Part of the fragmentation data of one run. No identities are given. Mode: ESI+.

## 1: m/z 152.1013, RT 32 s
m/z         intensity %
-----------------------
89.0090     4
89.0601     100
90.0595     4
130.9828    4
133.0838    8
146.1139    3

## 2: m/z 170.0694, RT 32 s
m/z         intensity %
-----------------------
79.0226     4
81.0345     5
104.0259    6
113.0368    41
118.9982    6
122.0419    8
143.0684    4
148.0159    4
148.0593    19
151.0953    11
152.0502    6
152.1020    21
163.0261    8
170.0702    100

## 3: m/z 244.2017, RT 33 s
m/z         intensity %
-----------------------
86.0978     7
100.0754    22
113.0624    6
114.0908    14
128.0719    6
128.1079    11
130.0335    7
170.0708    7
199.0479    6
225.0228    6
226.1849    8
228.1718    6
229.1508    7
244.2007    100

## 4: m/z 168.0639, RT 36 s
m/z         intensity %
-----------------------
84.9608     53
89.0573     38
107.0899    22
120.0299    30
120.0713    18
124.0530    30
125.0270    20
138.9906    34
148.9453    25
151.0958    100
152.1009    35
157.0580    21
162.0067    53
168.0632    90

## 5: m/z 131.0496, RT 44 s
m/z         intensity %
-----------------------
77.0389     5
86.0966     22
103.0545    100
106.0145    5
131.0491    55

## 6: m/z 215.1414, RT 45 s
m/z         intensity %
-----------------------
86.0986     9
116.0703    100
121.1031    9
128.8399    5
144.9994    5
153.1019    7
155.0275    7
169.0896    7
179.0670    4
192.9510    6
193.0402    5
196.0777    5
207.0215    5
215.1381    94

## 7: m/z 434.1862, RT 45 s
m/z         intensity %
-----------------------
140.0679    6
169.0940    12
201.0710    14
235.9466    9
254.2593    8
261.1444    8
262.0349    6
320.0073    6
327.9912    6
340.0487    6
350.1693    6
351.1892    7
363.1212    7
434.1901    100

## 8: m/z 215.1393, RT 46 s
m/z         intensity %
-----------------------
116.0715    100
117.0726    6
128.9525    9
133.9296    8
156.1365    7
163.1130    6
168.0744    7
168.1151    9
169.0945    5
172.9826    7
178.0078    9
183.1771    5
186.9385    9
215.1408    95

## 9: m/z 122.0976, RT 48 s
m/z         intensity %
-----------------------
94.0745     7
104.0608    4
110.0462    4
120.0816    7
122.0964    100

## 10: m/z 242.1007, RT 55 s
m/z         intensity %
-----------------------
120.0591    7
126.1037    5
132.1021    5
153.0557    5
169.0444    7
190.9560    8
197.1266    13
219.1965    5
226.9921    8
242.0991    100

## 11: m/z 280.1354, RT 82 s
m/z         intensity %
-----------------------
116.0736    100
119.0521    26
125.1032    12
131.0863    9
135.0839    9
136.0782    76
149.0280    10
211.9970    11
240.0912    9
242.1497    13
248.9347    10
260.0789    7
277.0822    9
280.1391    20

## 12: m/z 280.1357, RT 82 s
m/z         intensity %
-----------------------
116.0715    100
117.0747    15
136.0749    89
137.0711    7
152.0704    7
191.1826    6
219.2054    7
234.1500    6
240.0343    5
256.8899    7
256.9408    9
258.0462    5
262.1115    13
278.2169    5

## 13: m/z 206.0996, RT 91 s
m/z         intensity %
-----------------------
117.0587    4
118.0658    14
132.0817    6
142.0642    3
143.0723    7
144.0816    14
146.0603    48
159.0917    11
170.0623    6
188.0711    100
189.0759    9
206.0996    4

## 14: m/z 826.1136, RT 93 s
m/z         intensity %
-----------------------
188.0715    18
205.0964    33
212.9202    10
243.9379    9
252.9407    12
271.1292    10
342.1083    8
393.9744    12
444.0428    8
475.9901    19
483.4742    12
564.9326    9
622.0331    100
623.0342    30

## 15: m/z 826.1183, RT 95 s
m/z         intensity %
-----------------------
146.0610    7
188.0715    26
189.0744    8
205.0941    22
206.1031    9
225.9316    6
287.9478    6
343.0763    6
477.9861    6
539.9830    11
558.0171    10
622.0316    100
623.0363    23
820.9995    7

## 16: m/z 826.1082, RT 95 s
m/z         intensity %
-----------------------
159.0926    5
188.0694    6
205.0982    26
206.1020    9
331.9500    5
373.9730    6
517.7281    4
540.0076    8
612.1069    6
622.0291    100
623.0325    18
712.8738    4
727.0820    4
778.9393    5

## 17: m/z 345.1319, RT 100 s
m/z         intensity %
-----------------------
86.0362     9
100.0764    10
132.0429    8
140.9530    9
150.0572    10
177.0912    10
228.9380    8
240.9550    8
246.1243    8
283.0117    12
294.1511    9
327.1220    19
343.1339    8
345.1343    100

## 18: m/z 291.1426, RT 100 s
m/z         intensity %
-----------------------
86.0908     8
111.0572    6
120.0861    10
132.1060    9
141.0664    7
162.9972    6
174.0177    5
199.1463    6
222.0696    10
225.0040    5
254.9141    7
255.1203    5
262.8264    6
291.1435    100

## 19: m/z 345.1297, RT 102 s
m/z         intensity %
-----------------------
81.0703     5
123.0374    5
132.0413    5
150.0540    9
182.1251    5
259.1218    7
284.1121    7
286.2234    6
302.0977    5
302.1216    11
327.1155    9
327.1506    6
343.2250    6
345.1338    100

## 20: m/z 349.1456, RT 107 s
m/z         intensity %
-----------------------
136.0737    10
141.1008    6
188.0744    7
199.1672    6
212.0685    6
217.1032    14
253.0235    7
256.9524    6
278.1266    8
308.2516    6
340.6779    8
343.2656    6
347.2588    7
349.1470    100

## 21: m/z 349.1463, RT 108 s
m/z         intensity %
-----------------------
111.0462    10
136.0768    6
147.0769    5
165.0449    5
189.1015    5
191.1007    5
192.0965    5
203.0945    6
217.1084    22
218.1042    8
221.8962    6
276.1065    5
279.0050    5
349.1483    100

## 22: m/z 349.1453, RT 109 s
m/z         intensity %
-----------------------
189.0906    6
195.0523    7
217.0161    7
217.1042    13
245.1284    6
266.0666    11
270.9933    8
274.1087    9
280.0245    8
305.0538    9
327.7219    9
330.1518    6
347.2621    6
349.1480    100

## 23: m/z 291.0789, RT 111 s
m/z         intensity %
-----------------------
147.0414    12
160.0680    13
177.0458    12
178.9991    18
192.0062    10
196.9805    12
202.0478    12
221.0129    14
247.0582    11
247.0920    11
249.0377    13
269.0948    11
289.0895    67
291.0820    100

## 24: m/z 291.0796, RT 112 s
m/z         intensity %
-----------------------
147.0370    9
176.1231    9
176.9827    11
193.0168    14
205.0175    18
221.0697    23
222.0665    9
231.0847    17
247.0445    9
247.0830    12
249.0415    32
289.0900    100
289.1875    12
291.0797    77

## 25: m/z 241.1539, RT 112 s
m/z         intensity %
-----------------------
87.0485     4
89.0608     100
90.0645     59
91.0672     9
133.0859    47
134.0917    40
145.0901    4
152.1031    6
177.1115    5
178.1167    8
195.1222    7
196.1255    15
197.1346    8
239.1483    9

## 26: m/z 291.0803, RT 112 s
m/z         intensity %
-----------------------
101.0570    7
139.0771    7
151.0276    7
183.0190    7
184.0626    7
203.0570    13
218.1454    7
221.0728    12
227.1887    7
231.0869    12
247.0945    8
249.0461    16
289.0896    100
291.0821    87

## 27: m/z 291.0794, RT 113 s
m/z         intensity %
-----------------------
115.0084    8
116.0731    4
132.1002    4
151.0275    5
168.0694    4
177.0417    4
221.0666    9
222.0199    6
231.0899    5
262.0475    6
265.0981    4
273.0978    7
289.0893    100
291.0833    66

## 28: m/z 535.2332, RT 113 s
m/z         intensity %
-----------------------
168.0893    7
224.0260    5
226.0788    7
231.1217    5
246.9264    6
261.0180    7
261.1306    21
297.0587    10
297.0916    100
298.0901    25
350.3679    6
356.9562    7
401.9644    6
527.4957    5

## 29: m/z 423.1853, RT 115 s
m/z         intensity %
-----------------------
123.1135    11
140.0200    11
181.0549    9
192.0366    10
239.0867    10
259.1105    12
268.1769    12
275.9813    13
288.0731    11
381.4647    11
402.1615    11
402.1913    10
421.1092    100
423.1838    57

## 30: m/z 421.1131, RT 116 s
m/z         intensity %
-----------------------
122.0642    7
129.0591    5
157.0767    6
239.0839    8
247.0895    8
256.0674    5
265.1036    6
297.0677    6
327.1203    6
355.1715    5
375.2141    9
395.3957    6
419.1938    6
421.1118    100

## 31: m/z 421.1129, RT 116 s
m/z         intensity %
-----------------------
123.0793    7
155.9019    7
228.9712    6
259.0995    11
286.1201    7
298.1282    6
299.0799    6
331.1497    7
343.0862    7
355.2097    6
387.9095    6
392.0380    8
419.2085    9
421.1115    100

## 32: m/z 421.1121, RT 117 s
m/z         intensity %
-----------------------
109.1004    5
119.0838    6
136.0789    4
175.0741    5
213.0138    7
234.1230    6
239.0866    8
245.1013    6
291.0706    4
322.1863    5
345.1323    5
356.2322    6
375.8618    5
421.1140    100

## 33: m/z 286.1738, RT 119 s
m/z         intensity %
-----------------------
95.0690     31
97.0699     49
120.0886    33
121.0679    48
127.9936    29
155.0467    30
161.0970    46
175.1067    50
205.1203    100
215.1110    29
220.8641    36
233.0882    28
247.0607    31
286.1724    52

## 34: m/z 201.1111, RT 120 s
m/z         intensity %
-----------------------
86.1022     10
90.9484     6
94.0741     10
117.9399    8
128.9563    23
129.1146    11
135.9479    5
142.1232    7
145.1289    9
158.9624    7
168.9716    8
183.1475    8
191.0544    9
201.1105    100

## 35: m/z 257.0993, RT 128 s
m/z         intensity %
-----------------------
83.8784     4
150.0922    5
155.0911    4
155.9994    7
168.9361    7
196.9856    4
209.0763    3
211.1837    5
234.9517    4
239.1536    8
257.1020    100

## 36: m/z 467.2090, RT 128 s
m/z         intensity %
-----------------------
195.0550    3
210.1605    3
241.1052    3
278.2054    3
305.1613    4
310.1651    3
321.1979    4
327.1411    4
341.1524    3
356.9724    3
421.1846    3
452.1427    3
465.1358    70
467.2133    100

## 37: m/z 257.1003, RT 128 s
m/z         intensity %
-----------------------
114.0948    4
130.0645    6
161.0492    4
163.1160    4
179.0607    4
181.0648    5
188.0147    5
199.0816    5
217.0435    7
225.0356    4
235.0531    18
238.1404    7
239.1518    4
257.1005    100

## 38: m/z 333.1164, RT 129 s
m/z         intensity %
-----------------------
85.0646     8
163.0335    8
187.0635    11
195.0963    8
226.1199    9
240.1104    8
257.0972    9
278.1003    8
314.2053    9
315.7715    12
317.1114    8
329.1250    8
331.1750    16
333.1143    100

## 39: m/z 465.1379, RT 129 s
m/z         intensity %
-----------------------
147.1142    7
153.0755    7
169.0516    9
205.1987    7
217.0368    9
255.9749    8
283.1729    14
285.1300    8
319.1347    10
350.0367    9
389.2193    9
463.1394    9
463.1784    8
465.1390    100

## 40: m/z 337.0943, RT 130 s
m/z         intensity %
-----------------------
134.9793    11
143.9896    12
179.0020    20
195.0561    12
205.0125    13
248.0301    14
249.0422    41
250.0411    11
263.0586    21
264.0622    16
292.0626    14
293.0670    26
335.1050    59
337.0930    100

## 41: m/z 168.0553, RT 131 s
m/z         intensity %
-----------------------
100.9929    2
111.0102    2
126.0045    2
126.0431    9
133.0170    4
133.0377    3
135.0502    2
139.0507    11
145.0193    3
146.0434    5
148.0576    6
155.0476    7
163.0296    3
168.0549    100

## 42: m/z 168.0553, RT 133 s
m/z         intensity %
-----------------------
84.9603     5
88.8945     5
117.0411    4
126.0450    18
133.0367    6
135.0526    4
139.0529    11
144.9616    6
146.0421    7
148.0615    13
155.0509    12
162.9893    4
163.0315    7
168.0545    100

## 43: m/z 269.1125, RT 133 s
m/z         intensity %
-----------------------
113.9656    15
132.0820    9
134.0982    50
135.1008    16
161.1105    19
162.0956    9
178.0868    100
179.0941    12
197.1282    12
205.0984    84
223.1105    9
228.0316    10
251.1294    8
269.1162    52

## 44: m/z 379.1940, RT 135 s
m/z         intensity %
-----------------------
176.0711    4
193.0748    3
212.9573    3
246.0901    4
273.1009    3
303.1410    5
315.1212    3
341.2117    4
361.1173    4
361.1494    8
369.3426    4
377.1278    3
377.1756    10
379.1945    100

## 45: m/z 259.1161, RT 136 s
m/z         intensity %
-----------------------
99.0372     8
112.0893    9
127.0386    11
133.1068    8
135.0179    11
140.0894    11
161.0503    8
163.0305    9
177.1051    8
235.0181    10
235.0500    8
253.0558    20
255.0831    11
259.1164    100

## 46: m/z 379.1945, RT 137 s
m/z         intensity %
-----------------------
89.0623     4
129.1004    4
141.0037    5
159.1239    5
167.0820    4
202.1763    7
223.0954    4
256.0168    4
291.0372    4
299.0448    4
301.0907    5
377.1313    11
377.1940    5
379.1938    100

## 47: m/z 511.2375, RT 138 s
m/z         intensity %
-----------------------
195.0621    4
217.0424    4
243.1235    4
259.0413    4
283.1100    3
287.1383    3
306.0152    5
349.1842    17
363.0204    4
433.1289    5
467.0830    3
509.0923    5
509.1634    100
511.2383    83

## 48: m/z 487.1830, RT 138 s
m/z         intensity %
-----------------------
163.0346    10
229.1596    17
231.1482    13
245.1055    11
264.0203    12
285.0928    8
327.2072    18
359.2571    10
393.2120    100
394.2097    35
409.1725    20
423.2147    16
485.0890    12
487.1790    57

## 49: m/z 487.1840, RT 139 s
m/z         intensity %
-----------------------
87.0466     17
121.0971    9
233.0720    11
251.0769    20
252.0817    13
319.1803    10
321.1039    13
327.2126    11
328.1774    9
365.1357    11
393.2095    100
394.2153    20
407.1833    15
423.2199    12

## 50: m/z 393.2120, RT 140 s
m/z         intensity %
-----------------------
117.0682    8
142.9974    7
149.0294    8
172.0547    8
181.0581    8
215.0986    7
231.0958    8
259.0758    9
263.1007    7
273.0398    8
283.1360    9
327.9973    8
377.1325    7
393.2065    100

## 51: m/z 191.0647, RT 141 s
m/z         intensity %
-----------------------
116.9629    5
121.0212    4
125.0251    6
138.0333    9
147.0371    25
148.0599    4
156.0379    4
160.0488    5
160.9906    8
167.9752    14
169.0509    11
179.0053    9
182.0725    4
191.0657    100

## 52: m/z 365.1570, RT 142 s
m/z         intensity %
-----------------------
305.1567    15
363.1625    100
365.1604    12

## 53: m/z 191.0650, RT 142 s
m/z         intensity %
-----------------------
117.0387    6
118.9109    6
126.0456    24
130.9800    8
132.0285    6
134.9766    7
139.0512    34
147.0379    24
148.0602    12
160.0491    10
161.0639    62
167.9784    7
178.9987    11
191.0647    100

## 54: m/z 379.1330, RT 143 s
m/z         intensity %
-----------------------
207.0532    4
319.1353    19
320.1401    4
321.1191    4
377.1415    100
379.1351    37

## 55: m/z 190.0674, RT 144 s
m/z         intensity %
-----------------------
90.0607     4
116.9662    6
117.0406    3
126.0446    8
135.0451    7
139.0528    19
145.0172    4
146.0425    12
148.0590    8
152.0599    4
161.0659    33
168.0563    3
177.9888    3
190.0677    100

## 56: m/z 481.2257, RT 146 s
m/z         intensity %
-----------------------
130.0663    2
157.0965    2
180.0338    2
209.1679    2
233.0661    2
239.0973    2
277.0457    2
285.7876    2
309.0848    2
349.1823    35
350.1935    5
401.2120    2
479.2056    2
481.2256    100

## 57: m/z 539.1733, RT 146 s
m/z         intensity %
-----------------------
89.0587     5
142.9396    3
169.0292    5
197.0264    3
231.1167    4
327.1523    3
363.4230    3
368.1055    4
419.2250    12
437.0757    4
437.2390    5
439.2370    3
537.2011    5
539.1758    100

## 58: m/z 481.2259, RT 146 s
m/z         intensity %
-----------------------
81.0695     3
181.0038    3
195.0698    4
195.1077    3
197.0940    4
297.1126    4
332.0326    3
344.0739    3
349.1897    12
358.8921    4
435.1419    3
442.2113    3
479.1991    3
481.2289    100

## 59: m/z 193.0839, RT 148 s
m/z         intensity %
-----------------------
123.9881    7
128.0531    15
132.0483    5
132.9548    4
133.0690    5
134.0661    13
135.0441    4
142.9807    5
146.0609    100
146.9998    6
147.0653    18
174.0536    18
175.0575    6
193.0853    52

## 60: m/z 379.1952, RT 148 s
m/z         intensity %
-----------------------
204.0353    5
211.0900    6
263.1458    9
269.0692    5
272.1246    6
272.9839    6
276.0432    5
292.3658    9
316.0924    6
355.1414    6
355.1928    7
363.1555    6
377.1476    17
379.1928    100

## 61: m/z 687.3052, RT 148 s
m/z         intensity %
-----------------------
101.0556    9
264.0798    12
357.1850    9
393.2351    12
471.0989    10
485.0310    11
488.8647    9
491.9212    9
493.0930    9
515.1202    11
553.3195    12
555.2634    21
685.2753    9
687.3038    100

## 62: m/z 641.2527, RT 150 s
m/z         intensity %
-----------------------
89.0606     20
133.0861    25
156.0121    14
177.1129    13
271.0315    13
371.2275    100
372.2314    17
373.2329    3

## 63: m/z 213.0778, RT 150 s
m/z         intensity %
-----------------------
132.1447    7
132.9570    7
138.0379    20
147.0389    65
160.0474    24
160.9881    9
168.1171    11
177.9885    8
179.0015    13
182.0595    14
190.0492    10
205.0177    33
206.0178    16
213.0779    100

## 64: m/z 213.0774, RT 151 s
m/z         intensity %
-----------------------
138.0324    21
139.0526    14
147.0385    28
148.0546    11
160.0459    11
161.0652    50
168.0551    10
179.0004    35
182.0589    14
183.0794    24
191.0647    12
191.0763    15
205.0175    16
213.0779    100

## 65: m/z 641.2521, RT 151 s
m/z         intensity %
-----------------------
89.0606     18
133.0862    23
156.0128    10
177.1122    10
271.0320    12
371.2283    100
372.2310    18
373.2318    3

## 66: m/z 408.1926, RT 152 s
m/z         intensity %
-----------------------
349.1832    55
350.1875    10
408.1925    100

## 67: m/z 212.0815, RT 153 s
m/z         intensity %
-----------------------
109.0354    3
121.0641    3
133.0659    3
139.0520    8
145.0171    3
148.0552    8
161.0465    3
161.0672    13
168.0541    3
179.0013    3
183.0786    14
183.1581    3
190.0670    5
212.0816    100

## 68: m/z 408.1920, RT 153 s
m/z         intensity %
-----------------------
349.1828    59
350.1865    8
351.1887    3
408.1929    100

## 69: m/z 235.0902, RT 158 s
m/z         intensity %
-----------------------
89.0619     7
125.0265    9
138.0319    13
147.0402    26
160.0467    28
161.0633    13
176.9831    6
178.9999    20
182.0587    15
204.0745    23
205.0155    21
222.0179    13
223.0298    9
235.0909    100

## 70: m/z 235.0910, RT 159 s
m/z         intensity %
-----------------------
116.9629    14
139.0525    32
146.0451    11
147.0385    41
156.0434    10
160.0464    23
161.0656    60
179.0027    19
183.0786    26
204.0722    19
205.0142    30
205.0926    49
212.0779    14
235.0909    100

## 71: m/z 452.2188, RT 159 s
m/z         intensity %
-----------------------
393.2103    60
394.2135    10
452.2186    100

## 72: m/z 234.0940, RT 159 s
m/z         intensity %
-----------------------
89.0620     3
114.0302    4
129.0354    4
133.0179    4
139.0528    10
147.0440    5
159.0495    8
160.0451    4
160.9843    3
161.0660    22
168.0560    4
178.9930    3
205.0923    6
234.0934    100

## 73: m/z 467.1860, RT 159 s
m/z         intensity %
-----------------------
349.1805    5
407.1898    20
465.1929    100
467.1869    43

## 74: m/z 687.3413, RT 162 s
m/z         intensity %
-----------------------
120.0825    2
250.0612    2
481.2716    2
525.2913    15
526.2999    3
540.2318    2
556.3352    2
567.2897    2
571.0864    2
606.1300    2
684.4336    2
684.9402    2
685.2672    10
687.3401    100

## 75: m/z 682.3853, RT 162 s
m/z         intensity %
-----------------------
87.0440     28
89.0610     54
133.0826    24
229.1324    22
245.0538    23
355.1066    35
481.2587    22
503.3072    46
525.2888    83
569.3150    60
574.0791    23
663.2922    35
679.2448    52
682.3762    100

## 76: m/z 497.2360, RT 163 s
m/z         intensity %
-----------------------
225.0677    1
327.6689    1
407.1813    1
495.2404    24
497.2356    100

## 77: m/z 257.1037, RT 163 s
m/z         intensity %
-----------------------
138.0316    17
147.0388    59
148.0400    10
160.0464    36
179.0021    13
182.0592    14
203.0781    8
204.0765    11
205.0160    17
213.0780    8
235.0920    20
249.0420    15
251.0471    7
257.1044    100

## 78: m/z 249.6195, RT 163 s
m/z         intensity %
-----------------------
139.0523    16
145.0173    14
161.0658    35
163.0273    17
174.0741    7
181.0388    12
183.0792    30
189.0423    10
196.0884    13
205.0911    30
207.0534    47
225.0654    6
227.1039    100
233.0687    25

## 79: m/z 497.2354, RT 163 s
m/z         intensity %
-----------------------
437.2362    6
495.2416    62
497.2352    100

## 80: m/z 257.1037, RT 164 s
m/z         intensity %
-----------------------
89.0605     8
116.9630    13
138.0341    12
147.0380    42
160.0466    20
160.9879    8
175.0032    7
179.0002    21
182.0582    26
204.0700    14
205.0160    37
235.0910    20
249.0406    8
257.1039    100

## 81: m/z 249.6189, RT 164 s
m/z         intensity %
-----------------------
89.0608     7
139.0518    8
145.0153    15
161.0644    36
163.0275    38
181.0381    12
183.0786    48
189.0446    24
205.0936    48
207.0544    50
225.0665    10
227.1046    100
228.1073    9
233.0710    42

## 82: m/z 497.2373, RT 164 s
m/z         intensity %
-----------------------
437.2364    12
495.2412    100
497.2387    15

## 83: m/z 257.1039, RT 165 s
m/z         intensity %
-----------------------
146.0387    11
147.0373    40
159.0469    12
161.0637    32
168.0542    13
178.9968    9
183.0793    16
204.0735    13
205.0165    20
205.0920    29
227.1064    24
234.0915    11
249.0411    10
257.1046    100

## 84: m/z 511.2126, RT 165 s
m/z         intensity %
-----------------------
393.2121    5
451.2158    12
452.2197    6
509.2222    100
511.2139    57

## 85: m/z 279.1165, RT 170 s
m/z         intensity %
-----------------------
120.0810    24
138.0321    26
147.0400    67
160.0472    42
161.0662    16
179.0002    16
182.0615    48
204.0670    20
205.0147    41
205.0938    17
227.1030    28
235.0904    21
249.0445    18
279.1180    100

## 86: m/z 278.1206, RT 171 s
m/z         intensity %
-----------------------
104.0244    7
146.0423    13
147.0358    18
160.0434    11
161.0673    16
161.1311    9
177.0529    9
181.0608    10
196.0885    15
227.1194    9
248.9913    9
249.1132    9
251.0837    8
278.1186    100

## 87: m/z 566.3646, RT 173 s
m/z         intensity %
-----------------------
87.0452     4
89.0606     42
133.0865    41
177.1124    15
221.1380    5
293.1437    9
547.3320    71
548.3351    17
549.3378    4
564.3587    100
566.3644    7

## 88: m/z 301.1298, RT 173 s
m/z         intensity %
-----------------------
89.0610     26
138.0324    25
147.0394    100
160.0482    34
179.0019    21
182.0599    50
204.0725    28
205.0120    15
222.0185    9
226.0862    11
235.0916    16
249.0452    16
293.0695    17
301.1298    89

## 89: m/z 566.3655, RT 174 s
m/z         intensity %
-----------------------
87.0451     3
89.0606     40
133.0865    39
177.1128    16
221.1387    6
293.1442    10
547.3332    71
548.3360    18
549.3373    4
564.3596    100
566.3660    6

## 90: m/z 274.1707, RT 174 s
m/z         intensity %
-----------------------
80.0553     11
89.0607     100
90.0624     5
102.0692    11
111.0736    10
124.0808    18
133.0867    57
142.0898    5
146.0997    5
155.0974    10
177.1148    25
221.1430    5
239.1467    3

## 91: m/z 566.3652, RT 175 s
m/z         intensity %
-----------------------
87.0454     4
89.0607     42
133.0863    41
177.1131    16
221.1391    5
547.3329    71
548.3361    17
549.3394    5
564.3597    100
566.3649    5

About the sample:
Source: Homo sapiens
Mass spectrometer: maXis
Study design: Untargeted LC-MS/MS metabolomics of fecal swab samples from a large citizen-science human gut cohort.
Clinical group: unhealthy (not otherwise specified)
Material: feces
Extract: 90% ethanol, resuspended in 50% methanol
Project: AmericanGut3K dataset
Keywords: Fecal
